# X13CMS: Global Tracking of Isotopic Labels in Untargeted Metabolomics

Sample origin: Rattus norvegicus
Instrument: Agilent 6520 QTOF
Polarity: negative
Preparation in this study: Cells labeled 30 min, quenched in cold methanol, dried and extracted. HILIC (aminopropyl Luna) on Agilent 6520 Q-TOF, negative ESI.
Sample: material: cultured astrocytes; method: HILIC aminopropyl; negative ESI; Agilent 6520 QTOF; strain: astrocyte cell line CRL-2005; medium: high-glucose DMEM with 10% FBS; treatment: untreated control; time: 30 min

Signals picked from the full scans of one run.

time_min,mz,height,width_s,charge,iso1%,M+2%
21.19,564.581,1.3e4,95,-,-,-
21.25,104.035,1.5e5,59,-,-,-
21.28,34.970,2.3e4,273,-,-,-
21.36,560.587,2.6e4,94,-,-,-
21.39,500.632,2.3e4,93,-,-,-
21.42,562.584,2.3e4,95,-,-,-
21.45,502.629,3.1e4,92,-,-,-
21.48,506.623,1.1e4,94,-,-,-
21.50,558.590,1.7e4,95,-,-,-
21.52,270.796,5.4e4,102,-,-,-
21.52,324.760,1.4e4,92,-,-,-
21.53,504.626,2.3e4,92,-,-,-
21.55,326.757,2.7e4,92,-,-,-
21.58,446.668,1.7e4,91,-,-,-
21.59,154.880,1.3e4,107,-,-,-
21.61,444.671,2.7e4,89,-,-,-
21.62,442.674,2.4e4,89,-,-,-
21.62,386.713,1.7e4,90,-,-,-
21.64,268.799,8.3e4,104,-,-,-
21.66,152.883,3.7e4,112,-,-,-
21.66,208.844,2.0e4,105,-,-,-
21.67,266.802,5.1e4,104,-,-,-
21.67,150.886,3.8e4,110,-,-,-
21.69,328.754,2.3e4,92,-,-,-
21.69,272.793,1.8e4,101,-,-,-
21.73,384.716,1.9e4,88,-,-,-
21.77,212.838,1.3e4,107,-,-,-
21.78,210.841,2.5e4,107,-,-,-
21.78,388.710,1.0e4,91,-,-,-
21.84,94.925,2.3e5,167,-,-,-
21.86,96.922,3.7e4,167,-,-,-
21.92,92.928,3.5e5,169,-,-,-
21.98,518.603,1.1e4,18,-,-,-
22.16,284.773,2.6e4,49,-,-,-
22.16,286.770,1.8e4,44,-,-,-
22.16,282.776,1.5e4,47,-,-,-
22.20,132.011,2.7e4,32,-,-,-
22.33,164.037,1.0e4,72,-,-,-
22.44,298.750,1.0e4,53,-,-,-
22.48,168.856,1.2e4,57,-,-,-
22.52,300.747,1.9e4,55,-,-,-
22.58,302.744,1.4e4,54,-,-,-
22.67,166.859,1.2e4,57,-,-,-
22.80,316.720,1.4e4,42,-,-,-
22.80,318.718,1.1e4,42,-,-,-
22.80,182.833,1.1e4,38,-,-,-
22.86,110.899,8.2e4,45,-,-,-
22.86,112.896,1.8e4,44,-,-,-
22.88,108.901,1.1e5,46,-,-,-
22.88,208.933,1.5e4,112,-,-,-
22.89,328.114,2.3e4,39,-,-,-
22.89,184.830,1.2e4,39,-,-,-
22.92,154.061,6.9e4,69,-,-,-
22.92,292.138,3.3e4,38,-,-,-
22.95,209.079,4.4e4,15,1,10,34
22.95,298.987,1.3e4,3,-,-,-
22.97,293.031,2.8e4,6,-,-,-
22.98,125.000,1.6e4,7,-,-,-
23.00,89.025,5.6e6,8,1,4,1
23.00,87.009,1.0e4,8,-,-,-
23.02,43.020,7.5e4,8,-,-,-
23.02,162.956,5.3e4,9,-,-,-
23.02,164.953,2.1e4,9,-,-,-
23.02,179.055,2.1e4,7,-,-,-
23.03,146.982,1.1e5,11,-,-,-
23.03,217.011,6.4e4,8,-,-,-
23.03,221.011,6.2e4,8,1,13,-
23.03,148.980,3.6e4,10,-,-,-
23.05,171.026,1.1e5,10,1,6,-
23.05,187.000,4.5e4,9,-,-,-
23.08,201.037,2.0e5,14,1,7,2
23.08,269.085,1.0e4,21,-,-,-
23.11,301.093,1.6e4,18,1,18,-
23.16,132.946,1.5e4,28,-,-,-
23.19,141.016,2.7e5,32,-,-,-
23.19,223.019,1.4e4,28,-,-,-
23.19,118.968,1.3e4,25,-,-,-
23.19,238.994,1.0e4,28,-,-,-
23.20,158.988,1.1e4,38,-,-,-
23.22,59.015,3.1e5,49,-,-,-
23.25,142.020,1.3e4,32,-,-,-
23.27,156.994,1.3e5,38,-,-,-
23.34,173.103,6.0e4,61,1,9,-
23.42,172.985,1.2e4,62,-,-,-
23.45,102.956,2.6e4,70,-,-,-
23.45,104.953,1.0e4,67,-,-,-
23.55,142.974,6.7e4,53,1,4,-
23.55,118.930,1.3e4,69,-,-,-
23.56,127.000,1.2e5,55,-,-,-
23.66,241.090,1.2e4,61,-,-,-
24.16,128.959,1.0e5,48,1,3,-
24.16,196.946,1.3e4,42,-,-,-
24.19,44.999,1.9e5,63,-,-,-
24.19,280.907,1.6e4,38,-,-,-
24.24,286.089,1.2e4,20,1,15,-
24.24,302.062,1.0e4,18,1,16,-
24.25,218.102,7.5e4,20,1,11,2
24.27,112.985,1.9e5,53,-,-,-
24.27,264.932,1.6e4,37,1,7,12
24.28,180.972,1.1e4,42,-,-,-
24.47,196.021,8.3e4,31,1,8,2
24.49,211.996,4.7e4,29,-,-,-
24.69,295.031,6.3e4,26,1,13,9
24.70,446.054,1.1e4,22,-,-,-
24.72,279.058,8.7e4,25,1,13,2
24.72,257.068,1.4e4,106,-,-,-
24.74,128.035,9.0e5,32,1,6,1
24.77,226.011,5.5e4,34,1,11,-
24.80,210.037,9.1e4,36,1,10,-
25.14,158.988,1.7e4,129,1,7,-
25.16,156.990,1.9e5,148,-,-,-
25.16,238.992,1.6e4,104,-,-,-
25.16,320.995,1.3e4,110,-,-,-
25.19,336.968,1.0e4,73,-,-,-
25.20,223.018,2.0e4,199,-,-,-
25.24,141.016,3.8e5,347,-,-,-
25.36,142.019,1.9e4,220,-,-,-
25.60,213.084,1.7e4,77,-,-,-
25.66,227.099,5.3e4,72,-,-,-
25.66,313.182,1.5e4,49,1,18,-
25.71,243.073,3.1e4,67,-,-,-
25.72,145.097,1.9e5,71,-,-,-
25.80,146.100,1.5e4,68,-,-,-
26.07,357.168,1.4e4,88,-,-,-
26.08,193.052,1.0e4,187,1,16,-
26.41,131.082,1.5e4,79,-,-,-
26.69,135.029,5.7e4,130,-,-,-
27.21,286.058,1.8e4,75,-,-,-
28.00,217.002,3.4e4,105,1,9,-
28.30,176.982,1.4e4,409,-,-,-
28.47,99.006,1.8e4,296,-,-,-
28.60,201.024,2.6e4,99,-,-,-
29.13,290.086,1.4e4,72,-,-,-
29.63,280.101,2.9e4,84,-,-,-
29.65,195.049,2.4e4,130,-,-,-
29.68,307.112,3.9e4,63,-,-,-
31.07,61.989,1.2e4,222,-,-,-
31.21,299.003,1.3e4,93,-,-,-
31.26,217.001,1.2e5,100,-,-,-
31.35,174.991,1.6e4,136,-,-,-
31.51,202.025,2.1e4,102,-,-,-
31.52,203.021,1.9e4,97,1,9,-
31.60,236.990,2.8e4,100,-,-,-
31.63,201.024,1.0e5,100,-,-,-
31.73,172.956,1.7e4,215,-,-,-
32.04,159.013,1.1e4,125,-,-,-
32.59,175.041,1.4e4,302,-,-,-
32.82,76.970,1.7e4,296,-,-,-
32.90,94.980,7.4e4,209,-,-,-
32.98,154.011,1.2e4,10,-,-,-
33.09,132.029,3.8e5,22,1,5,1
33.09,301.061,5.0e4,21,-,-,-
33.10,317.045,1.4e4,7,-,-,-
33.12,88.040,1.8e4,23,-,-,-
33.18,228.043,2.0e4,30,-,-,-
33.20,331.049,4.2e4,22,1,13,-
33.21,315.077,1.3e5,21,1,14,-
33.21,128.034,5.0e4,22,-,-,-
33.23,146.045,1.9e6,22,1,6,1
33.23,102.055,7.9e4,22,1,6,-
33.23,353.030,1.3e4,24,-,-,-
33.24,337.058,2.1e4,24,1,16,-
33.40,168.026,3.4e4,38,1,7,-
33.46,809.147,1.6e4,14,1,31,10
33.52,662.096,5.7e4,17,1,26,6
33.54,540.048,1.2e4,17,1,21,-
33.59,160.060,1.2e4,17,-,-,-
33.84,167.020,2.6e4,20,-,-,-
34.18,56.996,1.0e4,373,-,-,-
34.43,242.078,1.6e5,22,1,8,-
34.45,244.057,6.8e4,24,1,9,2
34.46,168.041,6.2e4,23,-,-,-
34.46,96.970,4.9e4,25,-,-,-
34.46,278.044,1.5e4,27,-,-,-
34.46,461.108,1.1e4,19,-,-,-
34.48,182.057,1.7e4,24,-,-,-
34.51,78.960,1.2e4,26,-,-,-
34.85,61.989,1.2e4,257,-,-,-
35.99,175.042,1.7e4,282,-,-,-
36.26,306.074,8.0e4,56,-,-,-
36.34,307.077,1.2e4,56,-,-,-
36.87,308.096,5.6e4,27,1,15,-
37.23,355.046,1.7e4,39,-,-,-
37.28,353.046,2.3e5,39,1,21,-
37.42,295.040,3.2e4,26,1,16,12
38.26,333.088,1.5e4,22,1,24,8
38.35,526.160,3.8e4,26,1,33,-
38.43,231.096,1.1e4,19,-,-,-
38.47,318.074,3.8e4,19,1,17,7
38.48,133.013,1.0e4,52,-,-,-
38.65,194.908,1.1e4,100,-,-,-
38.92,289.099,2.1e5,20,1,18,6
38.92,333.088,9.8e4,20,1,19,8
38.92,355.070,2.3e4,22,1,22,-
38.92,667.183,1.5e4,15,1,44,20
38.92,379.093,1.2e4,20,1,21,11
38.98,307.109,1.1e5,18,1,19,7
39.12,161.044,8.3e4,15,1,7,-
39.22,147.029,2.0e4,16,-,-,-
39.36,117.018,2.9e5,20,1,5,-
39.40,73.030,1.5e4,30,-,-,-
39.45,133.013,5.1e5,29,1,5,1
39.64,171.005,2.1e4,18,-,-,-
39.68,103.003,2.0e4,19,-,-,-
39.75,628.050,1.5e4,20,1,24,-
39.76,302.530,2.1e4,21,2,24,-
39.78,606.069,1.0e5,21,1,20,6
39.87,425.077,9.6e4,23,1,17,11
39.89,78.959,3.2e4,21,-,-,-
39.90,259.020,5.5e4,22,1,8,-
39.90,110.985,5.1e4,19,-,-,-
39.90,447.058,1.1e4,22,1,19,14
39.92,115.003,3.1e4,49,1,6,-
39.95,188.963,2.3e4,8,-,-,-
39.95,190.017,1.0e4,9,-,-,-
40.08,565.042,7.6e4,23,1,18,6
40.11,523.043,1.4e4,19,1,22,21
40.14,98.957,2.0e4,20,-,-,-
40.14,196.923,1.7e4,17,-,-,-
40.15,216.908,1.6e4,14,-,-,-
40.17,96.960,4.3e5,19,-,-,-
40.17,194.926,1.5e5,16,-,-,-
40.17,79.957,1.9e4,19,-,-,-
40.22,118.941,1.2e4,22,-,-,-
40.25,322.042,1.5e4,18,1,14,-
40.28,174.937,3.3e4,21,-,-,-
40.29,252.913,1.1e4,21,-,-,-
40.37,88.988,5.4e4,6,-,-,-
40.39,133.013,7.0e4,23,1,5,2
40.39,145.013,5.4e4,46,-,-,-
40.72,323.026,3.4e4,20,-,-,-
40.79,346.053,7.3e4,21,1,13,-
40.81,333.088,1.3e4,23,1,22,10
41.00,194.906,2.6e4,64,-,-,-
41.11,165.018,1.7e4,21,1,13,-
41.22,172.956,4.0e4,69,-,-,-
41.37,216.979,3.1e4,29,1,10,7
41.58,196.900,1.3e4,29,-,-,-
41.64,96.969,4.0e5,33,-,-,-
41.64,194.945,1.5e5,23,-,-,-
41.64,314.899,1.9e4,26,-,-,-
41.64,216.927,1.8e4,34,-,-,-
41.65,412.878,1.0e4,20,-,-,-
41.67,78.959,1.1e5,34,-,-,-
41.67,176.936,4.0e4,26,-,-,-
41.67,292.921,3.0e4,19,-,-,-
41.69,174.946,8.0e4,52,-,-,-
42.08,312.889,1.1e4,28,1,19,-
42.09,234.913,1.1e4,42,-,-,-
42.11,252.922,1.9e4,30,-,-,-
42.30,145.013,1.5e4,51,-,-,-
42.55,305.065,5.0e4,30,2,28,-
42.58,611.139,2.0e5,31,1,26,14
42.59,306.071,1.6e4,43,-,-,-
42.61,633.121,2.4e4,33,-,-,-
42.70,194.907,2.2e4,52,-,-,-
43.45,362.048,1.1e4,27,1,15,-
